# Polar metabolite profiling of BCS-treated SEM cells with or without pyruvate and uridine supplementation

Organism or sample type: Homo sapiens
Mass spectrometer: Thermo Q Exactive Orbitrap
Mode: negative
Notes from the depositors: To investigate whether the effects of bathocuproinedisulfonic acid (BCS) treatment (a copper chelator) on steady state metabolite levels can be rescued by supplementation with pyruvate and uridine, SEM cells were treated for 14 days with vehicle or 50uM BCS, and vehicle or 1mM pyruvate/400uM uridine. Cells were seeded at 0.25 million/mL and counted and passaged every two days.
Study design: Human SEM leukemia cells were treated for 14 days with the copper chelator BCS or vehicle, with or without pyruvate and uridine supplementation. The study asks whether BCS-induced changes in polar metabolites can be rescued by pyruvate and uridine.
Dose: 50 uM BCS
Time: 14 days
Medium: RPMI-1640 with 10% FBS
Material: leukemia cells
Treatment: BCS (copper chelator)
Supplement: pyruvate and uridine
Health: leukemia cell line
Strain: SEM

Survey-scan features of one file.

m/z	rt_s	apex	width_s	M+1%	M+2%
91.022	19	2.2e6	35	-	-
91.022	61	2.3e6	16	-	-
94.981	66	1.8e6	17	-	-
91.022	72	2.3e6	19	-	-
91.022	99	2.2e6	12	-	-
484.305	104	2.0e6	6	23	5
885.556	105	1.1e7	7	50	21
654.304	105	5.5e6	6	30	6
883.540	105	2.0e6	7	54	-
339.200	106	8.0e6	6	19	4
325.185	106	3.6e7	7	18	5
788.550	106	6.2e6	9	48	15
311.169	107	4.8e7	8	18	5
312.291	107	2.3e6	7	21	-
297.153	108	2.4e7	7	17	3
766.545	108	2.4e6	15	44	14
284.259	108	2.4e6	6	15	-
735.175	108	1.9e6	6	37	-
283.264	109	1.1e7	9	21	-
255.233	110	1.5e7	10	15	2
379.007	112	3.2e8	9	18	8
422.996	112	3.2e8	10	19	8
226.018	112	6.8e7	10	10	4
333.014	112	4.2e7	9	15	10
306.985	112	2.9e7	9	12	8
350.975	112	2.7e7	9	14	9
242.013	112	2.0e7	10	9	6
347.035	112	5.1e6	9	17	7
364.987	112	4.4e6	10	17	-
454.968	112	4.4e6	10	25	-
332.006	112	4.0e6	10	-	-
349.009	112	2.9e6	10	23	-
276.988	112	1.4e6	10	14	-
260.992	112	1.4e6	10	17	-
153.997	112	4.2e7	12	6	4
847.007	112	1.6e7	9	38	28
152.989	112	6.1e6	10	-	-
820.575	112	2.5e6	21	49	-
169.992	112	2.1e6	13	-	-
180.012	112	1.9e6	12	-	-
846.593	112	1.8e6	16	-	-
265.029	112	1.5e6	10	-	-
375.249	112	1.3e6	9	-	-
408.981	114	2.5e6	10	21	18
374.245	115	4.6e6	9	-	-
293.176	115	5.0e6	8	17	-
274.003	115	1.6e6	6	10	-
309.171	116	1.9e6	7	18	-
199.170	116	1.6e6	12	15	-
547.962	118	1.0e7	10	24	39
763.566	118	1.4e6	16	63	12
171.139	121	3.7e6	10	10	-
157.123	122	1.3e7	9	10	-
192.049	125	9.9e6	7	11	5
333.092	125	7.0e6	7	18	4
165.041	125	2.9e6	9	5	9
289.102	125	2.2e6	7	17	4
143.108	127	6.1e6	9	8	-
242.176	132	2.9e7	6	14	1
129.092	134	6.1e6	7	7	-
457.053	134	2.1e6	6	25	8
153.023	136	1.8e6	7	-	-
94.981	137	2.0e6	35	-	-
228.160	138	3.4e6	4	13	-
155.986	140	2.6e7	7	7	33
129.056	140	1.2e7	6	7	-
115.076	140	8.1e6	6	7	-
125.988	140	6.2e6	6	5	26
199.976	140	4.5e6	6	9	31
161.036	140	3.9e6	6	7	-
141.983	140	2.3e6	6	7	34
236.002	140	1.7e6	6	10	4
503.981	140	1.7e6	6	21	7
379.007	141	2.1e6	3	18	10
422.997	141	2.0e6	3	19	10
394.965	141	1.4e6	3	18	11
135.056	142	1.6e7	6	9	-
259.031	142	8.6e6	6	29	-
94.981	151	1.9e6	14	-	-
94.981	155	2.1e6	6	-	-
170.001	161	5.6e6	8	-	-
91.022	161	2.8e6	57	-	-
170.001	167	8.8e6	6	8	35
94.981	167	2.1e6	14	-	-
91.022	170	2.7e6	11	-	-
150.990	172	2.0e6	81	-	-
164.989	173	6.2e6	91	8	-
147.020	173	2.8e6	44	9	-
94.981	173	2.1e6	6	-	-
161.989	173	1.6e6	78	-	-
178.992	175	7.2e7	84	8	5
222.982	175	2.0e7	59	8	-
169.992	175	1.1e7	62	-	-
121.029	175	1.5e6	14	-	-
150.002	175	1.5e6	84	-	-
259.031	176	5.6e6	27	33	-
148.994	176	4.5e7	87	8	-
193.008	176	1.1e7	131	9	-
120.999	176	1.0e7	84	-	-
446.971	178	1.7e7	56	18	8
